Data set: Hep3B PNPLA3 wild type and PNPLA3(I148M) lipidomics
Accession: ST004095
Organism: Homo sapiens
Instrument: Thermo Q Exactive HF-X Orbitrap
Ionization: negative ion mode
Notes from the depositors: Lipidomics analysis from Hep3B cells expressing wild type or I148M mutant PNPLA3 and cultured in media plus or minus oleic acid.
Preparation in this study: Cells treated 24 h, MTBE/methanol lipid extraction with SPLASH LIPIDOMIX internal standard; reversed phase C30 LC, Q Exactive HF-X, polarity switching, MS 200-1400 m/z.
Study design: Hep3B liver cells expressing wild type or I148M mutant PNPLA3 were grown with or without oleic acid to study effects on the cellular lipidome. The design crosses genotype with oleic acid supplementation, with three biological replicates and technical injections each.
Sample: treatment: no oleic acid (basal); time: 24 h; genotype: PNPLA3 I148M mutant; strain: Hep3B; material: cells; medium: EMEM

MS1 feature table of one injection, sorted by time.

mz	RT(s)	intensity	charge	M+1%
308.075	76	1.4e5	1	14
379.156	78	5.1e4	-	-
293.139	79	5.8e4	-	-
313.175	80	4.8e4	-	-
502.149	80	3.9e4	1	32
421.226	80	3.6e4	-	-
388.155	81	9.5e4	1	31
214.532	81	3.6e4	-	-
353.200	82	2.4e5	1	18
397.226	84	1.1e5	1	23
233.154	91	5.2e4	-	-
387.156	91	4.4e4	-	-
279.164	91	3.8e4	-	-
586.315	92	3.7e4	1	40
619.289	94	8.9e4	1	29
498.263	95	7.0e4	1	27
415.318	98	5.3e4	1	31
221.154	98	4.6e4	-	-
526.258	101	3.4e4	1	46
397.226	103	1.8e5	1	21
512.299	104	1.7e5	1	34
441.253	105	9.3e4	1	27
391.285	105	6.8e4	1	30
485.279	106	5.6e4	1	27
424.247	106	5.0e4	1	18
612.331	107	5.0e4	-	-
524.278	109	1.3e5	1	37
250.145	111	6.7e4	1	17
538.315	112	2.3e5	1	26
588.331	112	1.2e5	1	33
450.263	114	9.3e4	1	21
564.331	115	7.4e4	1	36
552.273	117	1.0e5	1	26
471.267	118	9.1e4	1	29
476.278	118	5.5e4	1	24
528.273	124	1.7e5	1	28
483.273	124	1.4e5	1	25
526.315	126	1.1e5	1	31
438.263	128	4.3e4	1	25
337.206	129	1.7e5	1	19
